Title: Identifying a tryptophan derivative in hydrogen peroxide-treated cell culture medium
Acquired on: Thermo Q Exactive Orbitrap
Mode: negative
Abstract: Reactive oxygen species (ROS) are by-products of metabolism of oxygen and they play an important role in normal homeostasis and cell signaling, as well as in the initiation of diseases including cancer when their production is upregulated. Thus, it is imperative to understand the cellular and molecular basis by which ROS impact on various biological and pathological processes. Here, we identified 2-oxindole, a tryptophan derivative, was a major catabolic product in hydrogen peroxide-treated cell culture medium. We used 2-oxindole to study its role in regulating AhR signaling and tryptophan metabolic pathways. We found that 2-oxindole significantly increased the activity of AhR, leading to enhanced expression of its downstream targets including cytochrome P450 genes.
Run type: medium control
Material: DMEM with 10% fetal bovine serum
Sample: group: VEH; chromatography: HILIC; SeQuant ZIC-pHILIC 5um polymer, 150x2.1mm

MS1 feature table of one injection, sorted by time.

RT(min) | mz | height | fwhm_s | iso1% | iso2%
4.51 | 143.0816 | 3.1e4 | 92 | - | -
4.51 | 83.0102 | 2.8e4 | 59 | - | -
4.51 | 96.0318 | 2.7e4 | 127 | - | -
4.51 | 83.0433 | 2.7e4 | 137 | - | -
4.51 | 109.0189 | 2.6e4 | 74 | - | -
4.53 | 201.0776 | 1.3e5 | 69 | - | -
4.53 | 69.0083 | 9.1e4 | 150 | - | -
4.53 | 113.0346 | 8.9e4 | 159 | - | -
4.53 | 162.9020 | 6.9e4 | 13 | - | -
4.53 | 266.1160 | 5.8e4 | 38 | - | -
4.53 | 137.0540 | 4.7e4 | 144 | - | -
4.53 | 132.0193 | 4.7e4 | 46 | - | -
4.53 | 124.0586 | 3.5e4 | 68 | - | -
4.53 | 222.0782 | 3.4e4 | 57 | - | -
4.53 | 153.0772 | 3.1e4 | 64 | - | -
4.53 | 191.0761 | 3.1e4 | 72 | - | -
4.53 | 244.1202 | 2.9e4 | 55 | - | -
4.53 | 284.1267 | 2.6e4 | 63 | - | -
4.53 | 296.1266 | 2.6e4 | 46 | - | -
4.53 | 244.0838 | 2.5e4 | 74 | - | -
4.53 | 107.0603 | 2.3e4 | 132 | - | -
4.53 | 87.0189 | 2.2e4 | 29 | - | -
4.53 | 208.0623 | 2.1e4 | 23 | - | -
4.55 | 196.0622 | 9.9e4 | 132 | - | -
4.55 | 119.0352 | 8.1e4 | 71 | - | -
4.55 | 147.0303 | 7.2e4 | 131 | - | -
4.55 | 80.0243 | 5.9e4 | 44 | - | -
4.55 | 91.0390 | 4.7e4 | 53 | - | -
4.55 | 164.8991 | 4.1e4 | 14 | - | -
4.55 | 188.0823 | 4.1e4 | 24 | - | -
4.55 | 246.0995 | 3.4e4 | 18 | - | -
4.55 | 199.0812 | 3.2e4 | 49 | - | -
4.55 | 256.0952 | 3.1e4 | 91 | - | -
4.55 | 96.0444 | 3.0e4 | 136 | - | -
4.55 | 147.0747 | 2.9e4 | 75 | - | -
4.55 | 125.0539 | 2.9e4 | 96 | - | -
4.55 | 206.1042 | 2.5e4 | 65 | - | -
4.55 | 254.1047 | 2.1e4 | 16 | - | -
4.58 | 93.0277 | 3.2e4 | 75 | - | -
4.58 | 278.1161 | 3.1e4 | 88 | - | -
4.60 | 104.0244 | 1.0e5 | 21 | - | -
4.60 | 109.0507 | 5.8e4 | 69 | - | -
4.62 | 111.0382 | 2.8e4 | 88 | - | -
4.64 | 203.0762 | 2.7e4 | 96 | - | -
4.64 | 68.0243 | 2.2e4 | 11 | - | -
4.66 | 96.0193 | 2.6e4 | 146 | - | -
4.66 | 145.0590 | 2.5e4 | 72 | - | -
4.66 | 226.0924 | 2.4e4 | 55 | - | -
4.66 | 146.0480 | 2.4e4 | 67 | - | -
4.66 | 217.1089 | 2.3e4 | 140 | - | -
4.66 | 227.0929 | 2.1e4 | 6 | - | -
4.68 | 155.0354 | 7.0e4 | 103 | - | -
4.68 | 173.0654 | 3.5e4 | 66 | - | -
4.68 | 176.0458 | 3.1e4 | 128 | - | -
4.68 | 137.0822 | 3.0e4 | 32 | - | -
4.68 | 153.0660 | 2.8e4 | 190 | - | -
4.68 | 129.0448 | 2.5e4 | 65 | - | -
4.68 | 135.0190 | 2.4e4 | 138 | - | -
4.68 | 132.0281 | 2.1e4 | 100 | - | -
4.70 | 94.0400 | 6.9e4 | 131 | - | -
4.70 | 126.0662 | 3.7e4 | 135 | - | -
4.70 | 185.0655 | 2.4e4 | 7 | - | -
4.70 | 135.9700 | 2.1e4 | 156 | - | -
4.74 | 176.0379 | 6.7e4 | 33 | - | -
4.76 | 247.0949 | 2.1e4 | 37 | - | -
4.78 | 190.0808 | 2.9e4 | 69 | - | -
4.78 | 170.0715 | 2.9e4 | 108 | - | -
4.85 | 107.0558 | 6.6e4 | 4 | - | -
4.85 | 94.9631 | 3.4e4 | 12 | - | -
4.85 | 141.9228 | 2.5e4 | 106 | - | -
4.87 | 177.0411 | 4.4e4 | 79 | - | -
4.87 | 238.0844 | 3.9e4 | 111 | - | -
4.87 | 119.0434 | 3.1e4 | 145 | - | -
4.87 | 166.0807 | 3.0e4 | 38 | - | -
4.87 | 156.9422 | 2.8e4 | 49 | - | -
4.87 | 293.1760 | 2.3e4 | 189 | - | -
4.87 | 281.1157 | 2.2e4 | 49 | - | -
4.89 | 123.0302 | 5.0e4 | 128 | - | -
4.89 | 186.1128 | 5.0e4 | 38 | - | -
4.89 | 215.1046 | 4.2e4 | 68 | - | -
4.89 | 241.1205 | 2.8e4 | 47 | - | -
4.89 | 186.0414 | 2.5e4 | 69 | - | -
4.89 | 148.0870 | 2.3e4 | 133 | - | -
4.89 | 239.1400 | 2.2e4 | 51 | - | -
4.89 | 178.0978 | 2.1e4 | 17 | - | -
4.91 | 158.0351 | 3.9e4 | 68 | - | -
4.91 | 172.0509 | 3.6e4 | 124 | - | -
4.91 | 212.0573 | 2.8e4 | 95 | - | -
4.91 | 109.0601 | 2.7e4 | 39 | - | -
4.91 | 220.9359 | 2.4e4 | 159 | - | -
4.91 | 224.0688 | 2.2e4 | 24 | - | -
4.93 | 106.0207 | 1.5e5 | 7 | - | -
4.93 | 107.0551 | 9.3e4 | 21 | - | -
4.93 | 107.0157 | 5.7e4 | 11 | - | -
4.93 | 94.9961 | 3.8e4 | 21 | - | -
4.93 | 253.1206 | 3.0e4 | 68 | - | -
4.93 | 199.0984 | 2.8e4 | 39 | - | -
4.93 | 83.0377 | 2.6e4 | 57 | - | -
4.93 | 150.0493 | 2.4e4 | 140 | - | -
4.93 | 132.0831 | 2.2e4 | 54 | - | -
